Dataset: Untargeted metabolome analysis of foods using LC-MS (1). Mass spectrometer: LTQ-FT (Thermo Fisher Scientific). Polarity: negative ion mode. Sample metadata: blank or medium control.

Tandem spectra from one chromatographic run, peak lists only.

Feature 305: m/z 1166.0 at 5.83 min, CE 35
| Product m/z | relative abundance |
| --- | --- |
| 906.1 | 12 |
| 1006.1 | 100 |
| 1153.1 | 7 |

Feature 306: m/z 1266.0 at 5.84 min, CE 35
| Product m/z | relative abundance |
| --- | --- |
| 1006.1 | 8 |
| 1106.1 | 100 |

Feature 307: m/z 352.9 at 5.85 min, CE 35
| Product m/z | relative abundance |
| --- | --- |
| 191.1 | 7 |
| 218.8 | 8 |
| 262.9 | 100 |
| 264.9 | 8 |
| 307.0 | 12 |
| 309.1 | 14 |
| 330.4 | 7 |

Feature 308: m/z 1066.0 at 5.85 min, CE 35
| Product m/z | relative abundance |
| --- | --- |
| 804.2 | 6 |
| 806.1 | 4 |
| 906.0 | 100 |
| 919.5 | 8 |

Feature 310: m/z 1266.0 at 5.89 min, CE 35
| Product m/z | relative abundance |
| --- | --- |
| 905.7 | 9 |
| 1005.7 | 8 |
| 1106.1 | 100 |
| 1257.0 | 5 |

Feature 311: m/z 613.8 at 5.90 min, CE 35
| Product m/z | relative abundance |
| --- | --- |
| 463.7 | 56 |
| 467.9 | 16 |
| 481.0 | 31 |
| 523.7 | 28 |
| 551.2 | 24 |
| 568.0 | 74 |
| 576.7 | 47 |
| 582.8 | 100 |
| 591.2 | 61 |
| 595.8 | 75 |
| 613.8 | 33 |

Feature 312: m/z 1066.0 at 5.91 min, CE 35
| Product m/z | relative abundance |
| --- | --- |
| 906.0 | 100 |
| 1021.2 | 17 |

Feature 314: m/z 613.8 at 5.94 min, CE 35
| Product m/z | relative abundance |
| --- | --- |
| 479.8 | 18 |
| 525.9 | 54 |
| 537.7 | 26 |
| 555.3 | 31 |
| 558.4 | 69 |
| 561.3 | 32 |
| 562.4 | 13 |
| 568.0 | 58 |
| 569.1 | 100 |
| 575.7 | 52 |
| 583.8 | 18 |
| 590.5 | 90 |
| 604.3 | 31 |

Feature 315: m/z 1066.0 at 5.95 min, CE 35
| Product m/z | relative abundance |
| --- | --- |
| 805.9 | 11 |
| 906.1 | 100 |

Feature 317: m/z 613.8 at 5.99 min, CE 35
| Product m/z | relative abundance |
| --- | --- |
| 523.8 | 10 |
| 525.4 | 8 |
| 567.6 | 40 |
| 568.9 | 41 |
| 569.8 | 25 |
| 570.8 | 26 |
| 582.2 | 100 |
| 590.3 | 62 |
| 605.5 | 46 |

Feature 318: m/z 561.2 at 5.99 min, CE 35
| Product m/z | relative abundance |
| --- | --- |
| 294.8 | 91 |
| 415.0 | 27 |
| 425.9 | 69 |
| 442.8 | 100 |
| 454.7 | 60 |
| 471.9 | 25 |
| 488.5 | 35 |
| 515.8 | 67 |
| 530.4 | 25 |
| 539.7 | 56 |
| 543.2 | 62 |
| 546.8 | 38 |

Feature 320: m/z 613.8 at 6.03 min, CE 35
| Product m/z | relative abundance |
| --- | --- |
| 464.0 | 20 |
| 467.9 | 24 |
| 482.7 | 29 |
| 523.0 | 10 |
| 540.5 | 12 |
| 570.0 | 8 |
| 571.1 | 6 |
| 582.2 | 100 |
| 584.2 | 46 |
| 604.3 | 7 |

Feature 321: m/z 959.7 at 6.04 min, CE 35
| Product m/z | relative abundance |
| --- | --- |
| 829.7 | 64 |
| 936.6 | 100 |
| 938.5 | 55 |

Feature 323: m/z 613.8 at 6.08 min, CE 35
| Product m/z | relative abundance |
| --- | --- |
| 377.8 | 28 |
| 398.7 | 82 |
| 454.3 | 46 |
| 484.0 | 88 |
| 523.6 | 100 |
| 524.8 | 25 |
| 567.8 | 38 |
| 591.4 | 28 |

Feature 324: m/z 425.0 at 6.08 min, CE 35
| Product m/z | relative abundance |
| --- | --- |
| 265.0 | 11 |
| 290.6 | 73 |
| 295.3 | 23 |
| 306.9 | 38 |
| 334.7 | 38 |
| 350.9 | 43 |
| 357.0 | 29 |
| 361.3 | 29 |
| 370.7 | 46 |
| 378.6 | 50 |
| 379.4 | 100 |
| 381.0 | 56 |
| 381.8 | 68 |
| 398.6 | 98 |
| 402.5 | 35 |
| 407.0 | 23 |

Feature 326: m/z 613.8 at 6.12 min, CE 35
| Product m/z | relative abundance |
| --- | --- |
| 472.4 | 24 |
| 523.5 | 100 |
| 525.0 | 11 |
| 565.7 | 35 |
| 567.9 | 76 |
| 577.4 | 12 |
| 590.4 | 14 |
| 591.6 | 23 |
| 595.1 | 22 |
| 595.9 | 20 |
| 603.8 | 38 |

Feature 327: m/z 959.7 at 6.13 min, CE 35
| Product m/z | relative abundance |
| --- | --- |
| 884.9 | 100 |
| 913.7 | 21 |

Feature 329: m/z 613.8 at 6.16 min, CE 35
| Product m/z | relative abundance |
| --- | --- |
| 263.5 | 11 |
| 467.7 | 11 |
| 523.6 | 42 |
| 525.1 | 57 |
| 552.8 | 11 |
| 568.7 | 52 |
| 585.5 | 12 |
| 590.6 | 100 |
| 595.7 | 31 |
| 604.3 | 18 |
| 613.8 | 24 |

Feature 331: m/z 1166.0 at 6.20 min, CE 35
| Product m/z | relative abundance |
| --- | --- |
| 906.2 | 24 |
| 1006.0 | 100 |

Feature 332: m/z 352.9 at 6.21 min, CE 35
| Product m/z | relative abundance |
| --- | --- |
| 190.8 | 7 |
| 218.9 | 6 |
| 262.9 | 100 |
| 264.9 | 11 |
| 307.0 | 9 |
| 308.9 | 10 |
| 323.9 | 5 |

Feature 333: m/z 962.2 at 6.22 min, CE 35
| Product m/z | relative abundance |
| --- | --- |
| 827.1 | 29 |
| 839.6 | 97 |
| 872.0 | 76 |
| 918.5 | 100 |
| 939.7 | 63 |
| 941.2 | 76 |

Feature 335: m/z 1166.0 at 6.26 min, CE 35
| Product m/z | relative abundance |
| --- | --- |
| 1006.0 | 100 |
| 1006.6 | 5 |

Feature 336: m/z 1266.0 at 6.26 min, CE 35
| Product m/z | relative abundance |
| --- | --- |
| 906.0 | 6 |
| 1005.8 | 16 |
| 1106.0 | 100 |
| 1221.2 | 14 |

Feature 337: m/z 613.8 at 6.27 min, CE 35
| Product m/z | relative abundance |
| --- | --- |
| 457.8 | 7 |
| 469.0 | 5 |
| 523.8 | 64 |
| 558.1 | 5 |
| 567.9 | 100 |
| 569.7 | 31 |
| 570.9 | 7 |
| 595.2 | 27 |
| 604.9 | 32 |

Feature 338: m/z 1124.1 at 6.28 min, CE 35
| Product m/z | relative abundance |
| --- | --- |
| 977.4 | 44 |
| 1055.8 | 100 |
| 1067.5 | 44 |

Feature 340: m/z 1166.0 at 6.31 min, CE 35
| Product m/z | relative abundance |
| --- | --- |
| 906.1 | 5 |
| 1006.1 | 100 |
| 1023.4 | 6 |
| 1092.4 | 4 |
| 1121.4 | 9 |
| 1155.4 | 15 |

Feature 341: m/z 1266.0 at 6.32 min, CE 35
| Product m/z | relative abundance |
| --- | --- |
| 341.7 | 9 |
| 944.6 | 6 |
| 1006.0 | 51 |
| 1106.1 | 100 |

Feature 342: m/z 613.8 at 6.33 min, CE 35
| Product m/z | relative abundance |
| --- | --- |
| 460.3 | 36 |
| 523.8 | 56 |
| 568.0 | 31 |
| 573.0 | 60 |
| 586.6 | 80 |
| 590.0 | 100 |
| 591.2 | 75 |
| 595.2 | 48 |

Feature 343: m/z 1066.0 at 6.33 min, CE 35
| Product m/z | relative abundance |
| --- | --- |
| 905.9 | 100 |
| 906.6 | 12 |
| 1019.4 | 11 |
| 1020.6 | 66 |
| 1038.4 | 74 |

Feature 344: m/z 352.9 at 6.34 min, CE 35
| Product m/z | relative abundance |
| --- | --- |
| 190.8 | 16 |
| 262.8 | 100 |
| 264.9 | 37 |
| 307.0 | 25 |
| 308.1 | 21 |
| 335.0 | 8 |

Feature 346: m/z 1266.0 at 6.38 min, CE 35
| Product m/z | relative abundance |
| --- | --- |
| 1006.0 | 17 |
| 1105.8 | 100 |
| 1130.5 | 11 |
| 1197.2 | 7 |

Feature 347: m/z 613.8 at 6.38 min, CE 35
| Product m/z | relative abundance |
| --- | --- |
| 273.6 | 92 |
| 331.1 | 31 |
| 458.1 | 33 |
| 538.8 | 25 |
| 561.3 | 10 |
| 563.9 | 52 |
| 569.9 | 60 |
| 591.1 | 100 |
| 595.7 | 63 |

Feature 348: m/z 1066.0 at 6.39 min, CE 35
| Product m/z | relative abundance |
| --- | --- |
| 625.2 | 5 |
| 806.2 | 15 |
| 906.0 | 100 |
| 1022.2 | 5 |
| 1046.1 | 8 |

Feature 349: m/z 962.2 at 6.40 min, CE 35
| Product m/z | relative abundance |
| --- | --- |
| 611.3 | 63 |
| 918.2 | 48 |
| 919.8 | 100 |

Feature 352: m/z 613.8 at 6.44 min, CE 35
| Product m/z | relative abundance |
| --- | --- |
| 468.8 | 12 |
| 519.9 | 32 |
| 525.8 | 58 |
| 527.1 | 24 |
| 540.0 | 24 |
| 567.9 | 100 |
| 569.6 | 75 |
| 583.6 | 33 |
| 591.1 | 58 |
| 595.8 | 38 |
| 604.8 | 95 |

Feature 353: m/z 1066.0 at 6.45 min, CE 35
| Product m/z | relative abundance |
| --- | --- |
| 805.9 | 4 |
| 905.9 | 100 |
| 976.6 | 5 |

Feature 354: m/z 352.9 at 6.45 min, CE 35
| Product m/z | relative abundance |
| --- | --- |
| 262.8 | 100 |
| 264.9 | 23 |
| 307.0 | 24 |
| 308.7 | 45 |

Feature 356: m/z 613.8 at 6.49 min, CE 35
| Product m/z | relative abundance |
| --- | --- |
| 467.9 | 26 |
| 529.8 | 32 |
| 567.9 | 100 |
| 596.0 | 84 |
| 601.9 | 32 |

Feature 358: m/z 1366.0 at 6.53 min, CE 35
| Product m/z | relative abundance |
| --- | --- |
| 1043.9 | 100 |
| 1343.2 | 68 |

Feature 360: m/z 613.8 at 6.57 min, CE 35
| Product m/z | relative abundance |
| --- | --- |
| 467.7 | 78 |
| 539.7 | 77 |
| 590.8 | 100 |
| 596.2 | 43 |

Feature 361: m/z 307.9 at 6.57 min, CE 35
| Product m/z | relative abundance |
| --- | --- |
| 261.0 | 9 |
| 263.9 | 100 |
| 288.9 | 6 |
| 290.0 | 9 |

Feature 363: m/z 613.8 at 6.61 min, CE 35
| Product m/z | relative abundance |
| --- | --- |
| 498.3 | 71 |
| 540.1 | 45 |
| 546.1 | 24 |
| 550.2 | 100 |
| 567.7 | 26 |
| 568.3 | 21 |
| 582.2 | 90 |
| 585.0 | 25 |
| 590.8 | 37 |
| 596.3 | 21 |

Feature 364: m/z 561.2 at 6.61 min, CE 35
| Product m/z | relative abundance |
| --- | --- |
| 414.6 | 10 |
| 431.3 | 15 |
| 454.6 | 12 |
| 472.1 | 14 |
| 480.8 | 8 |
| 492.5 | 22 |
| 498.6 | 15 |
| 499.9 | 16 |
| 514.4 | 9 |
| 515.4 | 40 |
| 531.1 | 45 |
| 534.3 | 25 |
| 537.8 | 100 |
| 538.6 | 31 |
| 541.1 | 21 |
| 542.9 | 67 |

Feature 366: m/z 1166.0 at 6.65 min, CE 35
| Product m/z | relative abundance |
| --- | --- |
| 1006.1 | 100 |
| 1133.4 | 34 |
| 1146.2 | 5 |

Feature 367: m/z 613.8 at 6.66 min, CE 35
| Product m/z | relative abundance |
| --- | --- |
| 482.8 | 86 |
| 523.7 | 100 |
| 538.2 | 36 |
| 550.9 | 37 |
| 551.9 | 68 |
| 566.7 | 14 |
| 569.9 | 21 |
| 590.5 | 55 |
| 591.4 | 43 |
| 592.7 | 69 |
| 595.6 | 28 |
| 604.0 | 29 |

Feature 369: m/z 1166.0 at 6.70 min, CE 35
| Product m/z | relative abundance |
| --- | --- |
| 906.0 | 5 |
| 1006.0 | 100 |
| 1034.3 | 8 |

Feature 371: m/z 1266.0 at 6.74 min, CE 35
| Product m/z | relative abundance |
| --- | --- |
| 1106.0 | 100 |

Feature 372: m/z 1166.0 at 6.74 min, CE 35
| Product m/z | relative abundance |
| --- | --- |
| 806.3 | 7 |
| 906.1 | 5 |
| 1005.9 | 100 |
| 1152.2 | 9 |

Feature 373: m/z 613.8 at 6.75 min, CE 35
| Product m/z | relative abundance |
| --- | --- |
| 405.8 | 9 |
| 467.9 | 9 |
| 523.7 | 27 |
| 554.4 | 18 |
| 567.0 | 6 |
| 567.7 | 85 |
| 569.8 | 100 |
| 571.3 | 19 |
| 578.2 | 13 |
| 598.7 | 35 |

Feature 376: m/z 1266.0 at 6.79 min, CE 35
| Product m/z | relative abundance |
| --- | --- |
| 905.8 | 6 |
| 1005.9 | 10 |
| 1105.9 | 100 |

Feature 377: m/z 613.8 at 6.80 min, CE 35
| Product m/z | relative abundance |
| --- | --- |
| 322.2 | 13 |
| 438.0 | 26 |
| 466.0 | 14 |
| 470.1 | 30 |
| 551.9 | 15 |
| 567.4 | 57 |
| 568.2 | 48 |
| 569.5 | 31 |
| 578.5 | 27 |
| 590.3 | 100 |

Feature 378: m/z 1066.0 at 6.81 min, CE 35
| Product m/z | relative abundance |
| --- | --- |
| 805.9 | 5 |
| 906.0 | 100 |
| 997.9 | 5 |
| 1020.3 | 5 |
| 1035.0 | 9 |

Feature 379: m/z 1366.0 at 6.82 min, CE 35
| Product m/z | relative abundance |
| --- | --- |
| 1006.1 | 100 |

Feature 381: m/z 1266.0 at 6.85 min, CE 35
| Product m/z | relative abundance |
| --- | --- |
| 1006.1 | 29 |
| 1106.1 | 100 |
| 1191.2 | 22 |
| 1230.4 | 13 |

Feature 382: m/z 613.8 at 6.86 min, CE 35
| Product m/z | relative abundance |
| --- | --- |
| 307.9 | 24 |
| 496.3 | 21 |
| 507.8 | 7 |
| 514.4 | 10 |
| 523.7 | 10 |
| 525.7 | 38 |
| 567.1 | 41 |
| 568.6 | 7 |
| 569.8 | 40 |
| 591.5 | 66 |
| 595.6 | 74 |
| 604.9 | 100 |

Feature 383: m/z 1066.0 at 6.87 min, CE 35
| Product m/z | relative abundance |
| --- | --- |
| 905.5 | 21 |
| 906.1 | 100 |

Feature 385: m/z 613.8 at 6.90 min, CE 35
| Product m/z | relative abundance |
| --- | --- |
| 467.9 | 100 |
| 507.7 | 16 |
| 541.8 | 28 |
| 544.9 | 6 |
| 567.9 | 43 |
| 571.8 | 9 |
| 590.3 | 32 |
| 596.4 | 28 |
| 604.3 | 53 |

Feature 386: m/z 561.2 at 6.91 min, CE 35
| Product m/z | relative abundance |
| --- | --- |
| 382.9 | 11 |
| 471.1 | 91 |
| 475.8 | 19 |
| 487.2 | 17 |
| 492.7 | 38 |
| 494.0 | 46 |
| 513.2 | 14 |
| 514.8 | 100 |
| 516.1 | 73 |
| 517.8 | 11 |
| 538.1 | 19 |
| 538.9 | 50 |
| 540.0 | 69 |
| 542.8 | 24 |
| 543.8 | 15 |
| 551.5 | 29 |

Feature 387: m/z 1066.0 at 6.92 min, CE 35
| Product m/z | relative abundance |
| --- | --- |
| 806.1 | 4 |
| 905.9 | 100 |
| 973.6 | 6 |

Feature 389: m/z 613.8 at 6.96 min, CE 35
| Product m/z | relative abundance |
| --- | --- |
| 480.0 | 18 |
| 567.6 | 100 |
| 570.7 | 15 |
| 578.1 | 31 |
| 582.3 | 45 |
| 592.2 | 41 |

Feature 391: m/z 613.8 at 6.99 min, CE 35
| Product m/z | relative abundance |
| --- | --- |
| 523.9 | 22 |
| 542.0 | 21 |
| 552.7 | 100 |
| 567.3 | 18 |
| 567.9 | 45 |
| 570.1 | 27 |
| 577.3 | 30 |
| 591.2 | 10 |

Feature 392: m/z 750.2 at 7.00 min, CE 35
| Product m/z | relative abundance |
| --- | --- |
| 704.0 | 33 |
| 706.5 | 19 |
| 726.7 | 100 |

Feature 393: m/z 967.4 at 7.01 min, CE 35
| Product m/z | relative abundance |
| --- | --- |
| 805.9 | 29 |
| 807.2 | 11 |
| 864.3 | 35 |
| 899.7 | 100 |
| 921.6 | 12 |
| 943.7 | 15 |
| 948.8 | 30 |
| 949.7 | 21 |

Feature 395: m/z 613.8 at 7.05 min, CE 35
| Product m/z | relative abundance |
| --- | --- |
| 468.1 | 24 |
| 530.0 | 78 |
| 567.7 | 31 |
| 582.8 | 100 |
| 591.2 | 41 |
| 596.0 | 80 |

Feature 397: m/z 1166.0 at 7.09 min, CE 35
| Product m/z | relative abundance |
| --- | --- |
| 906.2 | 4 |
| 1006.1 | 100 |

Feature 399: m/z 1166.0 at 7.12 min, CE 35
| Product m/z | relative abundance |
| --- | --- |
| 906.0 | 21 |
| 1006.1 | 100 |
| 1159.4 | 7 |

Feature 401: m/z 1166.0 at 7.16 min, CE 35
| Product m/z | relative abundance |
| --- | --- |
| 1006.0 | 100 |

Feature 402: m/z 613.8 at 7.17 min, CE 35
| Product m/z | relative abundance |
| --- | --- |
| 526.0 | 13 |
| 552.9 | 7 |
| 567.9 | 100 |
| 569.9 | 76 |
| 581.6 | 7 |
| 590.2 | 73 |
| 590.8 | 51 |
| 593.0 | 15 |
| 594.5 | 34 |
| 595.7 | 35 |
| 596.3 | 19 |
| 598.7 | 13 |
| 600.0 | 12 |
| 605.3 | 66 |

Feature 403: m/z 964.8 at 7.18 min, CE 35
| Product m/z | relative abundance |
| --- | --- |
| 432.1 | 15 |
| 875.1 | 100 |

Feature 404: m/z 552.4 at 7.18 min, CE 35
| Product m/z | relative abundance |
| --- | --- |
| 335.9 | 9 |
| 477.9 | 15 |
| 478.8 | 7 |
| 480.2 | 8 |
| 505.8 | 100 |
| 506.7 | 6 |
| 507.7 | 11 |
| 521.6 | 12 |
| 528.9 | 46 |
| 533.7 | 11 |
| 542.9 | 26 |

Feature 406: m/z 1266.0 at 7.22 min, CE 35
| Product m/z | relative abundance |
| --- | --- |
| 1106.0 | 100 |
| 1238.5 | 4 |
| 1245.8 | 32 |

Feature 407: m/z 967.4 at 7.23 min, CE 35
| Product m/z | relative abundance |
| --- | --- |
| 807.2 | 40 |
| 838.6 | 40 |
| 876.5 | 28 |
| 921.7 | 72 |
| 945.1 | 100 |

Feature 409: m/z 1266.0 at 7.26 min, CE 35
| Product m/z | relative abundance |
| --- | --- |
| 906.5 | 7 |
| 1006.2 | 31 |
| 1041.1 | 5 |
| 1106.0 | 100 |

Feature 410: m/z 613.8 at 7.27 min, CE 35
| Product m/z | relative abundance |
| --- | --- |
| 524.0 | 5 |
| 525.9 | 8 |
| 567.6 | 100 |
| 568.3 | 17 |
| 570.0 | 21 |
| 585.9 | 18 |
| 595.6 | 12 |
| 600.6 | 21 |
| 604.2 | 68 |
| 604.8 | 10 |
